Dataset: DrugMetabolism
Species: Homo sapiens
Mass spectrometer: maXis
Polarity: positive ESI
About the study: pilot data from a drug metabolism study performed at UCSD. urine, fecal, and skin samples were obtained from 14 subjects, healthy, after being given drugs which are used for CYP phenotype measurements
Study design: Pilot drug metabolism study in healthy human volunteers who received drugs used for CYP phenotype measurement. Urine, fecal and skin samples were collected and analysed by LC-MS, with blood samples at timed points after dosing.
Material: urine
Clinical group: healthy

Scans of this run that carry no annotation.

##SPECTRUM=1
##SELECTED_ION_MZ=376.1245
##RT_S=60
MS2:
	367.9749 ... 45
	323.0799 ... 75
	316.1104 ... 45
	292.9827 ... 68
	282.8212 ... 47
	253.0150 ... 55
	248.0690 ... 62
	184.0533 ... 64
	183.0625 ... 999
	182.0826 ... 43
	173.0509 ... 61
	166.0556 ... 142
	165.0533 ... 451
	165.0053 ... 82
	149.0579 ... 165
	137.0577 ... 158
	121.0246 ... 54
	103.0341 ... 54

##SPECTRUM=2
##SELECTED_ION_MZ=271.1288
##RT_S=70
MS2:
	268.9754 ... 51
	260.9809 ... 55
	253.1248 ... 55
	252.1531 ... 51
	227.1110 ... 79
	211.0567 ... 79
	209.1326 ... 123
	207.1096 ... 51
	192.1031 ... 185
	165.1340 ... 68
	163.1249 ... 125
	156.0757 ... 85
	149.1104 ... 208
	148.1112 ... 999
	148.0700 ... 49
	131.0713 ... 57
	109.0994 ... 53
	84.0764 ... 160

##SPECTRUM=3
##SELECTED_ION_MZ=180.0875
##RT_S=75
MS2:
	180.0867 ... 999
	174.0163 ... 45
	173.0135 ... 33
	168.0176 ... 35
	157.9728 ... 34
	156.0325 ... 56
	155.0102 ... 82
	149.9906 ... 26
	131.9912 ... 27
	121.0243 ... 288
	113.9821 ... 46
	99.9857 ... 25
	97.9879 ... 29

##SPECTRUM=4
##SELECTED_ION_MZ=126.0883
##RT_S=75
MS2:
	126.0873 ... 999
	108.0412 ... 48
	98.0576 ... 34
	84.9543 ... 131

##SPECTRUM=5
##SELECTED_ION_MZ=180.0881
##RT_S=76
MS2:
	180.0869 ... 999
	173.0173 ... 174
	152.0710 ... 67
	121.0238 ... 353
	113.9910 ... 70
	84.9533 ... 79

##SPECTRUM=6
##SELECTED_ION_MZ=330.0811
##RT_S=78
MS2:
	330.0850 ... 708
	303.8818 ... 82
	294.0662 ... 115
	276.0481 ... 71
	253.1066 ... 82
	196.0588 ... 192
	173.0920 ... 74
	159.0297 ... 126
	155.0494 ... 121
	154.0490 ... 999
	153.0387 ... 85
	150.0593 ... 110
	149.0576 ... 966
	141.0161 ... 211
	137.0443 ... 110
	136.0345 ... 623
	113.0180 ... 91
	86.0289 ... 82

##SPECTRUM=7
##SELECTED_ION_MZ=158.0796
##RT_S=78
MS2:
	158.0791 ... 284
	140.9733 ... 47
	140.0584 ... 61
	136.9881 ... 47
	117.0066 ... 47
	115.9984 ... 49
	106.9892 ... 124
	83.0444 ... 999

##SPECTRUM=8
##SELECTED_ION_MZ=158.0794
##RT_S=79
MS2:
	158.0769 ... 115
	146.9602 ... 70
	144.0354 ... 94
	144.0256 ... 68
	135.0443 ... 57
	131.0303 ... 73
	127.0441 ... 70
	125.0002 ... 110
	86.0953 ... 83
	83.0448 ... 999

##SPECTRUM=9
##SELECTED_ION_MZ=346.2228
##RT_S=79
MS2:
	346.2185 ... 999
	344.1458 ... 39
	330.8461 ... 49
	309.8424 ... 44
	276.0270 ... 52
	269.1282 ... 137
	265.1083 ... 49
	239.1400 ... 42
	220.8639 ... 31
	218.9907 ... 33
	196.0541 ... 36
	169.0912 ... 85
	155.0248 ... 33
	149.0989 ... 42
	142.0200 ... 36
	139.1112 ... 90
	102.0504 ... 34
	85.0208 ... 33

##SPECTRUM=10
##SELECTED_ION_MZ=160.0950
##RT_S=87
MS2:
	160.0939 ... 462
	142.0833 ... 159
	128.9454 ... 51
	119.0489 ... 48
	114.0876 ... 142
	85.0592 ... 799
	85.0350 ... 53
	77.0347 ... 46
	76.0333 ... 999

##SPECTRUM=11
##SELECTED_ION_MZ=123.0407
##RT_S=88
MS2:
	123.0402 ... 769
	96.0477 ... 101
	95.0449 ... 999

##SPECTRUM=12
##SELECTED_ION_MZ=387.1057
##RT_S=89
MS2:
	318.9903 ... 90
	298.0517 ... 67
	240.0469 ... 80
	238.9956 ... 109
	229.1206 ... 150
	227.9039 ... 67
	209.0955 ... 90
	206.0529 ... 144
	205.0468 ... 999
	204.0626 ... 80
	191.0488 ... 77
	189.0462 ... 90
	188.0694 ... 77
	181.0431 ... 77
	158.0895 ... 122
	146.0578 ... 86
	143.0204 ... 83
	76.0319 ... 74

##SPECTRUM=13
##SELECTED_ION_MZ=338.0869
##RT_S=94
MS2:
	336.1203 ... 49
	313.9807 ... 54
	310.9681 ... 68
	306.9903 ... 51
	291.2171 ... 44
	277.0889 ... 46
	257.0832 ... 71
	214.0407 ... 54
	188.0067 ... 46
	163.0441 ... 64
	162.0539 ... 999
	144.0480 ... 54

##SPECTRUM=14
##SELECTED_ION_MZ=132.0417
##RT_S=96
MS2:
	132.0408 ... 999
	127.5307 ... 82
	104.0449 ... 126
	84.9350 ... 49

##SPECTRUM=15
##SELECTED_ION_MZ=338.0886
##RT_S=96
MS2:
	321.0143 ... 91
	317.8844 ... 95
	312.8857 ... 109
	298.9839 ... 132
	296.9554 ... 104
	277.2081 ... 145
	237.0267 ... 95
	236.9461 ... 86
	181.0724 ... 104
	170.0860 ... 123
	162.0532 ... 999
	157.0426 ... 86
	86.0636 ... 132
	83.0132 ... 86

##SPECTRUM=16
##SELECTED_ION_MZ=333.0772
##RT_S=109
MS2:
	331.2144 ... 69
	314.1006 ... 53
	290.9574 ... 67
	273.8896 ... 59
	268.8792 ... 56
	267.0710 ... 56
	243.8968 ... 80
	217.0022 ... 72
	209.9384 ... 56
	208.0317 ... 53
	202.0421 ... 56
	201.0287 ... 275
	169.0062 ... 104
	158.1199 ... 61
	150.0338 ... 69
	149.0570 ... 999
	141.0092 ... 53
	105.0274 ... 69

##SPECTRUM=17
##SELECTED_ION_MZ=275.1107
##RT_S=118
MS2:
	275.1082 ... 999
	259.1182 ... 39
	258.9607 ... 74
	257.0576 ... 47
	240.1680 ... 81
	233.0695 ... 69
	219.8693 ... 76
	217.1050 ... 180
	203.0366 ... 64
	195.0957 ... 64
	185.0219 ... 57
	174.0120 ... 59
	162.0251 ... 57
	161.0955 ... 72
	147.0439 ... 57

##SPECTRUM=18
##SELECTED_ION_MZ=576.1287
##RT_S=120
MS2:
	416.0843 ... 192
	415.0824 ... 999
	398.0743 ... 99
	397.0709 ... 443
	371.0947 ... 46
	345.1110 ... 55
	327.1022 ... 65
	254.0339 ... 141
	236.0224 ... 117
	218.0124 ... 58
	210.0435 ... 55
	192.0324 ... 69
	174.0198 ... 44

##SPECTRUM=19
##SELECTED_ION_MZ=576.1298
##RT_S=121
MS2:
	417.0852 ... 41
	416.0836 ... 212
	415.0815 ... 999
	398.0731 ... 72
	397.0717 ... 425
	345.1108 ... 61
	327.1028 ... 73
	254.0323 ... 143
	236.0226 ... 102
	218.0126 ... 50
	210.0423 ... 46
	192.0302 ... 65

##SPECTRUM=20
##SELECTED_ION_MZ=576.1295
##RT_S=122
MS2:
	417.0856 ... 42
	416.0840 ... 230
	415.0818 ... 999
	398.0749 ... 100
	397.0716 ... 484
	371.0907 ... 52
	345.1129 ... 52
	327.1022 ... 85
	254.0326 ... 158
	236.0233 ... 102
	218.0098 ... 50
	210.0418 ... 46
	192.0319 ... 70

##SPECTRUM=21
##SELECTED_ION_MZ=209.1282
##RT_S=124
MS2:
	209.1294 ... 999
	193.0834 ... 54
	175.0715 ... 62
	174.0208 ... 57
	165.0310 ... 52
	163.0671 ... 67
	149.0904 ... 57
	149.0460 ... 65
	147.0674 ... 75
	135.1128 ... 67
	125.0653 ... 77
	119.0836 ... 54
	105.0297 ... 52
	83.0440 ... 72

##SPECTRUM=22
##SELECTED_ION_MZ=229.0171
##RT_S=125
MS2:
	229.0202 ... 228
	227.1414 ... 66
	215.9960 ... 47
	212.0978 ... 81
	206.0960 ... 113
	184.0926 ... 56
	183.1123 ... 54
	181.9384 ... 47
	174.0045 ... 64
	169.0746 ... 118
	165.0195 ... 64
	159.0563 ... 56
	158.0588 ... 59
	149.0567 ... 999
	148.0465 ... 59
	142.0772 ... 51
	137.0567 ... 47
	128.9499 ... 47

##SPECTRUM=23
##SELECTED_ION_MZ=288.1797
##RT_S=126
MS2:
	288.1819 ... 999
	269.9959 ... 43
	269.1465 ... 140
	252.1211 ... 37
	243.1240 ... 49
	229.1114 ... 90
	211.1300 ... 46
	211.0324 ... 78
	189.0538 ... 84
	161.0698 ... 40
	158.1151 ... 99
	149.0572 ... 43
	147.0759 ... 75
	140.0698 ... 40
	130.0480 ... 110
	129.0628 ... 59
	127.0685 ... 38
	85.0585 ... 107

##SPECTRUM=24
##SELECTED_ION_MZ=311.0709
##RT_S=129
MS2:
	293.0635 ... 97
	284.1647 ... 59
	269.0551 ... 246
	253.1199 ... 60
	252.0232 ... 67
	224.0544 ... 65
	223.0557 ... 97
	207.0345 ... 77
	206.0263 ... 409
	181.0111 ... 75
	180.0101 ... 999
	178.0317 ... 67
	164.0374 ... 90
	162.0553 ... 82
	162.0188 ... 339
	148.0363 ... 97
	130.0467 ... 236
	84.0400 ... 60

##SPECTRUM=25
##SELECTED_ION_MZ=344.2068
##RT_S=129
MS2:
	344.2061 ... 999
	342.2345 ... 87
	342.1950 ... 112
	298.1144 ... 68
	287.0920 ... 106
	272.0830 ... 59
	270.0948 ... 59
	253.0188 ... 68
	252.1380 ... 85
	168.0643 ... 89
	165.0230 ... 68
	163.0755 ... 110
	163.0578 ... 74
	163.0173 ... 59
	152.0647 ... 59
	147.0749 ... 80
	141.0081 ... 80
	112.0843 ... 78

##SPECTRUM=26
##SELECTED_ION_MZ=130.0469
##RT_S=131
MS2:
	130.0471 ... 999
	84.0393 ... 577
	83.0547 ... 34

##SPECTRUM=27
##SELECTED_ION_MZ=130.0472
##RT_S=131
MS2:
	130.0467 ... 999
	84.0399 ... 505
	83.0549 ... 29

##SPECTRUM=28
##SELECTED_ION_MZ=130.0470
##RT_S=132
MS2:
	130.0473 ... 999
	102.0526 ... 22
	84.0395 ... 509
	83.0545 ... 21

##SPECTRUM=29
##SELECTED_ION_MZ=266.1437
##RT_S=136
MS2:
	248.0923 ... 119
	247.1055 ... 66
	208.0666 ... 62
	207.0649 ... 999
	205.1079 ... 43
	147.0721 ... 297
	144.0998 ... 50
	136.0734 ... 146
	131.0507 ... 56
	130.0473 ... 958
	129.0629 ... 105
	105.0286 ... 67
	101.0656 ... 42
	91.0524 ... 96
	86.0282 ... 52
	85.0236 ... 892
	84.0394 ... 131

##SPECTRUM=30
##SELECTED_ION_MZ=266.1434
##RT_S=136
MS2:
	248.0948 ... 122
	247.1070 ... 109
	217.0341 ... 49
	208.0694 ... 170
	207.0662 ... 999
	147.0721 ... 114
	144.0995 ... 84
	136.0739 ... 154
	131.0558 ... 47
	130.0466 ... 825
	129.0658 ... 160
	123.0389 ... 50
	105.0300 ... 132
	101.0669 ... 45
	91.0508 ... 103
	86.0256 ... 71
	85.0235 ... 553
	84.0409 ... 134

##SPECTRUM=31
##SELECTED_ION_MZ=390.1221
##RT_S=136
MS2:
	390.1192 ... 763
	374.8084 ... 88
	355.1059 ... 104
	328.1099 ... 88
	310.1672 ... 999
	213.1078 ... 110
	212.1767 ... 118
	195.1724 ... 126
	195.1326 ... 85
	194.1767 ... 91
	179.1062 ... 104
	177.1698 ... 102
	177.1554 ... 91
	176.1528 ... 137
	175.1501 ... 206
	134.1001 ... 200
	133.0969 ... 187
	85.0249 ... 88

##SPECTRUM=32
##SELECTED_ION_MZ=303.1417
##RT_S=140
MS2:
	303.1381 ... 999
	283.7765 ... 83
	283.1447 ... 83
	269.1378 ... 130
	257.0769 ... 94
	226.1127 ... 86
	222.1139 ... 153
	215.1334 ... 86
	188.0753 ... 119
	175.0835 ... 139
	174.9977 ... 78
	148.1193 ... 80
	141.0910 ... 114
	130.0547 ... 133
	123.0793 ... 155
	111.1129 ... 130
	85.0622 ... 92
	85.0215 ... 94

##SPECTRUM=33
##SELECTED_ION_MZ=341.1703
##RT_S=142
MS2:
	341.1704 ... 999
	339.1747 ... 36
	339.1086 ... 53
	283.1149 ... 48
	282.0957 ... 176
	264.0871 ... 57
	250.1176 ... 45
	218.0790 ... 76
	197.1255 ... 36
	180.0658 ... 95
	166.0840 ... 45
	165.0790 ... 60
	164.0694 ... 301
	162.0528 ... 84
	137.0573 ... 30
	136.0746 ... 90
	133.0504 ... 30
	85.0223 ... 108

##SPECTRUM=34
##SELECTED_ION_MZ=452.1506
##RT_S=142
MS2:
	452.1500 ... 999
	332.1326 ... 37
	331.1306 ... 216
	301.1699 ... 108
	300.1662 ... 692
	299.1577 ... 56
	286.1458 ... 61
	285.1433 ... 403
	165.0964 ... 45
	152.0877 ... 152

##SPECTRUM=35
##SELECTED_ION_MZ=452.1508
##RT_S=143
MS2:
	452.1503 ... 999
	332.1346 ... 25
	331.1307 ... 195
	301.1701 ... 96
	300.1661 ... 607
	299.1573 ... 39
	286.1467 ... 48
	285.1418 ... 287
	165.0970 ... 32
	152.0878 ... 122
	149.0820 ... 31

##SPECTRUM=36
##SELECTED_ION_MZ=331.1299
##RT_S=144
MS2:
	331.1308 ... 999
	316.1044 ... 66
	315.0991 ... 55
	312.1689 ... 48
	283.1214 ... 59
	243.1415 ... 55
	241.1264 ... 65
	201.1235 ... 45
	192.0720 ... 37
	191.1433 ... 66
	169.0874 ... 43
	154.0829 ... 116
	151.0727 ... 81
	150.0578 ... 55
	149.0578 ... 550
	139.0716 ... 44
	123.0776 ... 64
	122.0234 ... 49

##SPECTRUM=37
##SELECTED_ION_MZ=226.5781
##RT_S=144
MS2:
	183.0498 ... 52
	182.0445 ... 320
	181.0419 ... 95
	168.0999 ... 96
	166.0661 ... 999
	152.9891 ... 56
	152.0880 ... 160
	151.0952 ... 63
	150.0900 ... 159
	149.0767 ... 69
	124.0351 ... 41
	123.0290 ... 226
	122.0227 ... 103
	120.0771 ... 76
	120.0075 ... 73
	104.9954 ... 74
	76.0180 ... 44
	75.0105 ... 53

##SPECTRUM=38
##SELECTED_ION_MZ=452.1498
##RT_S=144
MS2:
	452.1519 ... 999
	331.1295 ... 204
	302.1467 ... 36
	301.1689 ... 100
	300.1677 ... 742
	299.1545 ... 75
	286.1445 ... 77
	285.1436 ... 398
	267.1243 ... 56
	257.1440 ... 31
	165.0969 ... 72
	152.0885 ... 204

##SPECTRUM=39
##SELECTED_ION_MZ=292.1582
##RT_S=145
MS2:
	292.1581 ... 999
	288.0370 ... 41
	247.0516 ... 42
	233.0785 ... 232
	217.0745 ... 41
	209.1495 ... 59
	194.0641 ... 41
	172.0711 ... 44
	164.0752 ... 49
	160.0668 ... 49
	152.0884 ... 47
	150.0963 ... 42
	150.0692 ... 57
	133.0345 ... 52
	131.0480 ... 177
	103.0529 ... 131
	85.0247 ... 44
	75.0159 ... 44

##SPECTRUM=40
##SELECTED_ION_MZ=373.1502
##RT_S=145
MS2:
	373.1551 ... 104
	353.1131 ... 51
	312.1055 ... 48
	298.9737 ... 44
	294.0870 ... 47
	243.1499 ... 52
	219.1078 ... 44
	198.1194 ... 147
	197.1157 ... 999
	195.0660 ... 307
	179.1029 ... 229
	179.0698 ... 73
	177.0570 ... 52
	149.0674 ... 53
	148.1121 ... 48
	135.1133 ... 101
	133.0824 ... 49
	106.0319 ... 46

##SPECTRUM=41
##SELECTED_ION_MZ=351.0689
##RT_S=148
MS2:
	351.0672 ... 999
	349.1346 ... 130
	331.1012 ... 61
	326.9993 ... 80
	314.0634 ... 170
	263.1090 ... 64
	241.0752 ... 180
	199.0192 ... 383
	176.0659 ... 120
	175.0315 ... 210
	174.0540 ... 163
	170.0610 ... 144
	159.0958 ... 92
	143.0714 ... 59
	141.0140 ... 102
	139.1095 ... 66
	130.0479 ... 71
	123.0430 ... 76

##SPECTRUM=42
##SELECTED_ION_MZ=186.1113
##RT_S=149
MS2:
	186.1104 ... 927
	167.1063 ... 65
	112.0810 ... 64
	111.0768 ... 999
	84.0836 ... 75
	83.0802 ... 851
	76.0353 ... 175

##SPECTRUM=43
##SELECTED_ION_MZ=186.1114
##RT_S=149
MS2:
	186.1111 ... 874
	111.0765 ... 919
	83.0806 ... 999
	76.0336 ... 222

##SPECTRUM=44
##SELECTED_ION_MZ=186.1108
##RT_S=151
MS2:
	186.1109 ... 203
	184.0817 ... 70
	176.0699 ... 79
	169.0630 ... 72
	166.1192 ... 75
	163.9445 ... 86
	163.1087 ... 68
	153.0365 ... 63
	149.0948 ... 54
	148.9688 ... 72
	145.1154 ... 49
	140.1071 ... 107
	128.9529 ... 58
	125.0570 ... 51
	122.1032 ... 54
	111.0768 ... 999
	83.0812 ... 687
	76.0289 ... 79

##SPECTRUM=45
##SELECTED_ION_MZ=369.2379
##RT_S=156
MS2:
	369.2377 ... 999
	367.2183 ... 76
	360.0070 ... 79
	353.1551 ... 73
	350.1673 ... 124
	345.0522 ... 71
	321.0503 ... 119
	318.9976 ... 124
	308.1227 ... 158
	307.1595 ... 73
	241.1420 ... 76
	231.0193 ... 79
	221.0447 ... 68
	195.0106 ... 79
	170.1312 ... 107
	169.1340 ... 353
	127.0405 ... 73
	100.0706 ... 277

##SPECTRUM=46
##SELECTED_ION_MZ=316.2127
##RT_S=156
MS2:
	316.2118 ... 999
	314.2094 ... 60
	306.1388 ... 60
	301.1614 ... 84
	297.1055 ... 72
	286.1424 ... 70
	282.1563 ... 56
	192.1086 ... 62
	188.0671 ... 70
	167.0647 ... 86
	157.0475 ... 80
	155.1057 ... 150
	150.0549 ... 123
	149.0588 ... 691
	133.0629 ... 56
	127.1090 ... 199
	107.0468 ... 125
	105.0342 ... 64

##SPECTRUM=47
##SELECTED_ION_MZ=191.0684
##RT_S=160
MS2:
	191.0672 ... 999
	189.0910 ... 91
	165.0292 ... 54
	163.0731 ... 131
	158.9937 ... 42
	147.1133 ... 75
	146.0337 ... 44
	145.0976 ... 49
	136.9200 ... 54
	135.0741 ... 40
	130.0494 ... 54
	113.0900 ... 59
	107.0447 ... 44

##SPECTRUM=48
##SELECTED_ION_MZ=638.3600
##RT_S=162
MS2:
	638.3614 ... 999
	632.6950 ... 107
	632.3522 ... 116
	632.0242 ... 72
	613.3700 ... 73
	577.1821 ... 68
	576.1825 ... 95
	575.1761 ... 191
	572.3178 ... 88
	543.3198 ... 88
	333.1474 ... 120
	331.1603 ... 112
	331.1309 ... 120
	313.1494 ... 77
	300.1674 ... 88
	232.0922 ... 140
	214.0816 ... 82
	145.0583 ... 116

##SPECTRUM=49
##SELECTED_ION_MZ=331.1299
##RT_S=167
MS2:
	331.1310 ... 999
	316.1141 ... 44
	298.1516 ... 102
	290.1151 ... 33
	287.1976 ... 43
	287.1441 ... 40
	285.0918 ... 32
	283.1319 ... 69
	272.1480 ... 25
	255.1618 ... 37
	253.1232 ... 26
	181.1078 ... 23
	153.1239 ... 32
	149.0562 ... 415
	135.1166 ... 40
	122.0193 ... 25
	99.0377 ... 22
	95.0446 ... 24

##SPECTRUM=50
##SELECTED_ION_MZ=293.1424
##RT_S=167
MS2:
	276.1302 ... 89
	275.1456 ... 89
	261.1190 ... 89
	257.1169 ... 66
	233.1128 ... 92
	207.1154 ... 77
	203.0735 ... 161
	198.0852 ... 235
	197.0801 ... 999
	195.1011 ... 77
	189.0003 ... 74
	187.0728 ... 69
	182.0527 ... 74
	169.1061 ... 84
	151.1131 ... 69
	135.1138 ... 69
	131.0517 ... 112
	120.0768 ... 74

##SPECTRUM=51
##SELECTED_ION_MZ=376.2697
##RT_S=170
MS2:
	376.2684 ... 999
	374.1966 ... 41
	352.1052 ... 59
	330.1740 ... 98
	299.1939 ... 76
	296.1011 ... 41
	245.0945 ... 67
	244.1155 ... 42
	235.1461 ... 59
	232.0944 ... 41
	200.1258 ... 38
	200.0721 ... 71
	189.1154 ... 38
	175.0780 ... 38
	161.1290 ... 103
	151.1455 ... 73
	149.0596 ... 130
	141.0193 ... 42

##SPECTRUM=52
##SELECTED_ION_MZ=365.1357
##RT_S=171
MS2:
	365.1371 ... 999
	313.0375 ... 124
	293.1743 ... 77
	291.0653 ... 80
	286.1355 ... 99
	284.1194 ... 124
	214.0555 ... 383
	205.1546 ... 77
	193.0610 ... 99
	180.0977 ... 179
	171.1390 ... 164
	168.0990 ... 210
	167.0879 ... 77
	156.0901 ... 80
	152.0876 ... 220
	150.0889 ... 198
	137.1345 ... 74
	124.1147 ... 93

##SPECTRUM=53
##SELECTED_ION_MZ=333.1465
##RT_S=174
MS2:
	333.1464 ... 999
	331.2273 ... 15
	300.1671 ... 99
	299.1610 ... 24
	183.0641 ... 29
	182.0622 ... 366
	168.1010 ... 36
	166.0310 ... 19
	153.0911 ... 15
	152.0871 ... 118
	151.0954 ... 46
	150.0885 ... 105
	149.0591 ... 37
	136.0737 ... 22
	120.0781 ... 36

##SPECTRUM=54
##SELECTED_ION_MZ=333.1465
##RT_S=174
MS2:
	333.1468 ... 999
	331.2263 ... 27
	300.1660 ... 79
	184.0582 ... 21
	183.0634 ... 34
	182.0627 ... 284
	168.1005 ... 36
	166.0312 ... 12
	153.0917 ... 17
	152.0880 ... 91
	151.0955 ... 49
	150.0891 ... 94
	149.0576 ... 31
	136.0731 ... 15
	120.0776 ... 19

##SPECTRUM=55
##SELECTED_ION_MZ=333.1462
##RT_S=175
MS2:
	333.1475 ... 999
	331.2200 ... 15
	331.1317 ... 21
	313.1651 ... 8
	301.1659 ... 12
	300.1667 ... 66
	299.1568 ... 12
	184.0651 ... 12
	183.0700 ... 27
	182.0617 ... 194
	168.0998 ... 32
	152.0887 ... 73
	151.0954 ... 31
	150.0891 ... 70
	149.0566 ... 78
	120.0761 ... 8

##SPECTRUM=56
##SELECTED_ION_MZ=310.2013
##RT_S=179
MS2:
	310.2016 ... 999
	300.1212 ... 29
	299.1169 ... 16
	291.1191 ... 73
	290.0966 ... 15
	252.1331 ... 38
	251.1281 ... 299
	251.0940 ... 25
	251.0038 ... 13
	190.9849 ... 21
	168.1092 ... 24
	167.1036 ... 192
	149.0946 ... 67
	85.0242 ... 63

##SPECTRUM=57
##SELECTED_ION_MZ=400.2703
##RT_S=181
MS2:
	400.2708 ... 999
	398.2621 ... 43
	363.1441 ... 26
	319.0489 ... 38
	314.2054 ... 27
	259.1157 ... 28
	244.0671 ... 29
	241.1019 ... 26
	240.0967 ... 30
	223.1688 ... 55
	213.1149 ... 25
	203.1434 ... 30
	197.1536 ... 78
	161.1274 ... 81
	141.0357 ... 42
	139.0974 ... 30
	121.0980 ... 37
	113.0988 ... 26

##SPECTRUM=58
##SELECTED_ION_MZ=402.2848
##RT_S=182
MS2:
	402.2828 ... 999
	400.2709 ... 228
	376.9976 ... 29
	369.1037 ... 27
	343.2111 ... 28
	275.2162 ... 30
	229.0842 ... 333
	224.1793 ... 33
	223.1661 ... 60
	205.1603 ... 38
	175.1091 ... 39
	151.0410 ... 29
	144.0991 ... 46
	139.0685 ... 30
	123.1159 ... 25
	115.0696 ... 25
	113.0927 ... 41
	110.0568 ... 25

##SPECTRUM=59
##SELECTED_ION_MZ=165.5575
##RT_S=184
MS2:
	161.0101 ... 666
	139.1086 ... 638
	139.0116 ... 472
	138.0519 ... 721
	129.0515 ... 805
	126.0636 ... 666
	126.0432 ... 500
	125.9816 ... 749
	125.0889 ... 555
	123.0452 ... 860
	113.0675 ... 777
	100.0560 ... 472
	99.9940 ... 444
	97.0489 ... 999
	84.9569 ... 999

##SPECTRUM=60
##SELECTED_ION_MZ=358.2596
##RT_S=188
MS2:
	358.2598 ... 999
	356.2383 ... 61
	341.1268 ... 75
	286.9785 ... 53
	285.1791 ... 112
	276.1100 ... 53
	267.1349 ... 51
	255.1373 ... 49
	247.1491 ... 73
	219.1066 ... 57
	211.1314 ... 79
	204.9769 ... 55
	187.1143 ... 49
	182.0993 ... 59
	179.1537 ... 51
	137.1322 ... 63
	125.0807 ... 65
	85.0222 ... 53

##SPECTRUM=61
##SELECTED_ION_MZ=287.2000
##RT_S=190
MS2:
	287.2015 ... 999
	285.1206 ... 32
	270.0491 ... 32
	254.0681 ... 40
	251.1593 ... 32
	229.1503 ... 53
	210.1376 ... 35
	201.0526 ... 37
	200.1094 ... 34
	193.1209 ... 49
	184.9693 ... 31
	175.1103 ... 40
	174.0948 ... 40
	162.0937 ... 41
	160.0726 ... 37
	133.0615 ... 44
	121.0591 ... 32
	85.0254 ... 38

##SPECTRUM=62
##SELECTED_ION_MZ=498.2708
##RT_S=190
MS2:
	409.1049 ... 98
	336.6558 ... 86
	326.1928 ... 98
	326.1637 ... 83
	323.2281 ... 95
	323.1993 ... 86
	319.1954 ... 110
	313.1428 ... 80
	307.1534 ... 80
	288.2069 ... 157
	287.1998 ... 999
	261.0922 ... 83
	237.1831 ... 133
	230.0574 ... 98
	145.0970 ... 83
	143.0834 ... 98
	141.0171 ... 107
	109.0583 ... 83

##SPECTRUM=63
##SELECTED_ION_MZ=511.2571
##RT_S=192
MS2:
	509.2213 ... 87
	451.1169 ... 85
	339.1860 ... 102
	336.1591 ... 82
	335.2737 ... 87
	335.2297 ... 155
	333.2525 ... 100
	317.2585 ... 100
	317.2094 ... 999
	299.2339 ... 279
	297.1779 ... 82
	235.1308 ... 209
	235.0826 ... 82
	229.1209 ... 82
	219.2157 ... 87
	191.0970 ... 85
	159.0264 ... 117
	113.0186 ... 82

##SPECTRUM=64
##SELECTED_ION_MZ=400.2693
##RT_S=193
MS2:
	400.2700 ... 999
	398.2915 ... 171
	398.2617 ... 68
	377.0158 ... 71
	354.2069 ... 54
	340.9308 ... 50
	330.2909 ... 52
	323.1852 ... 47
	300.1022 ... 52
	283.0681 ... 42
	252.9169 ... 52
	219.1733 ... 44
	197.1545 ... 82
	191.1462 ... 73
	179.1443 ... 71
	175.1235 ... 52
	167.1049 ... 63
	138.1333 ... 42

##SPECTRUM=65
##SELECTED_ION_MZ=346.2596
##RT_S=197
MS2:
	346.2618 ... 999
	330.7472 ... 91
	314.0733 ... 52
	288.1891 ... 54
	284.0305 ... 57
	283.0919 ... 75
	268.9958 ... 64
	261.1965 ... 73
	251.0087 ... 61
	229.1459 ... 64
	187.1490 ... 61
	162.0296 ... 93
	145.0417 ... 125
	126.0569 ... 59
	123.1120 ... 79
	107.0891 ... 57
	85.0223 ... 82
	83.0806 ... 57

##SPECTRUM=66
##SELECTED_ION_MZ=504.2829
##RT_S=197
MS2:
	504.2799 ... 999
	466.1928 ... 101
	386.0924 ... 120
	381.2011 ... 97
	372.1057 ... 131
	330.1756 ... 153
	329.1723 ... 483
	328.2435 ... 168
	328.2241 ... 97
	328.1827 ... 217
	309.2771 ... 109
	308.1890 ... 112
	222.9569 ... 97
	199.0185 ... 142
	165.0961 ... 131
	162.1123 ... 127
	151.0734 ... 146
	85.0258 ... 180

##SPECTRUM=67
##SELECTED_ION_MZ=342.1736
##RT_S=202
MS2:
	342.1739 ... 999
	314.2534 ... 36
	286.1044 ... 32
	285.0977 ... 52
	284.1049 ... 64
	283.1013 ... 586
	247.1225 ... 40
	233.1306 ... 36
	219.1709 ... 148
	200.0772 ... 34
	199.0765 ... 482
	197.9964 ... 34
	181.0697 ... 67
	181.0411 ... 54
	163.0735 ... 75
	114.0845 ... 30
	105.0343 ... 36
	85.0241 ... 132

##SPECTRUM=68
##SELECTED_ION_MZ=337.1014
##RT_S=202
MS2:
	337.1055 ... 999
	335.1217 ... 10
	321.1035 ... 14
	314.1446 ... 16
	304.0081 ... 9
	296.0945 ... 11
	292.9041 ... 14
	280.0638 ... 9
	279.1552 ... 9
	236.9952 ... 14
	224.9656 ... 18
	219.1749 ... 26
	203.1409 ... 11
	161.0940 ... 12
	153.0671 ... 10
	151.1026 ... 16
	142.9230 ... 9
	130.0470 ... 16

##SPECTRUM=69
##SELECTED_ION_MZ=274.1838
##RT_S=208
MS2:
	274.1842 ... 189
	258.1615 ... 214
	257.1568 ... 826
	255.2111 ... 320
	215.1776 ... 130
	197.1508 ... 154
	180.1470 ... 93
	179.1416 ... 573
	162.1375 ... 75
	161.1283 ... 409
	138.1331 ... 117
	137.1297 ... 999
	135.1127 ... 217
	133.0977 ... 89
	127.0713 ... 72
	119.0820 ... 72
	95.0817 ... 85
	81.0634 ... 113

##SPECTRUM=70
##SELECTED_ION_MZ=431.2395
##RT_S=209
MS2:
	403.2595 ... 56
	372.0687 ... 45
	368.0257 ... 64
	352.9266 ... 54
	330.1475 ... 47
	321.1358 ... 72
	309.0605 ... 44
	273.2192 ... 94
	256.2152 ... 226
	255.2079 ... 999
	253.1984 ... 61
	223.1580 ... 51
	179.1063 ... 47
	161.1296 ... 195
	145.0991 ... 261
	121.0978 ... 67
	107.0812 ... 57
	95.0791 ... 91

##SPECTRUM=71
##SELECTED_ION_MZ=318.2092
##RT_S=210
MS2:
	318.2072 ... 109
	316.2516 ... 999
	316.1965 ... 90
	302.1597 ... 80
	300.1969 ... 96
	299.2638 ... 80
	275.0071 ... 144
	257.1719 ... 215
	243.2180 ... 80
	227.1722 ... 128
	196.9734 ... 80
	181.1549 ... 128
	163.1445 ... 93
	155.1228 ... 80
	149.0572 ... 83
	94.0289 ... 131
	85.0228 ... 179
	83.0735 ... 96

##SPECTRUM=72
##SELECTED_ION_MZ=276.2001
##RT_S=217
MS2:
	276.1985 ... 170
	274.2689 ... 128
	261.1649 ... 92
	260.1769 ... 147
	259.1729 ... 999
	215.1425 ... 159
	214.9547 ... 100
	204.9317 ... 83
	200.1731 ... 75
	199.1704 ... 100
	182.1600 ... 189
	181.1555 ... 459
	171.1193 ... 72
	164.1550 ... 125
	163.1458 ... 326
	157.0968 ... 95
	123.1183 ... 89
	85.0985 ... 70

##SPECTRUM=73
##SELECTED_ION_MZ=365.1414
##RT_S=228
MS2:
	363.2439 ... 533
	349.4256 ... 733
	325.0592 ... 799
	305.1765 ... 633
	294.1622 ... 999
	213.0141 ... 633
	210.9182 ... 700
	164.9160 ... 733
	158.1119 ... 733
	155.1046 ... 600
	140.1596 ... 766
	85.0249 ... 700

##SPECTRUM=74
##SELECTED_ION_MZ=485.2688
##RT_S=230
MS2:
	485.2698 ... 236
	483.2602 ... 64
	445.0733 ... 68
	427.2035 ... 66
	426.1933 ... 184
	407.0429 ... 50
	389.1041 ... 100
	383.0681 ... 48
	378.8408 ... 50
	339.0324 ... 52
	325.1685 ... 79
	324.1621 ... 99
	312.8985 ... 48
	251.1132 ... 75
	226.1642 ... 50
	223.0882 ... 50
	217.0253 ... 64
	162.1097 ... 999
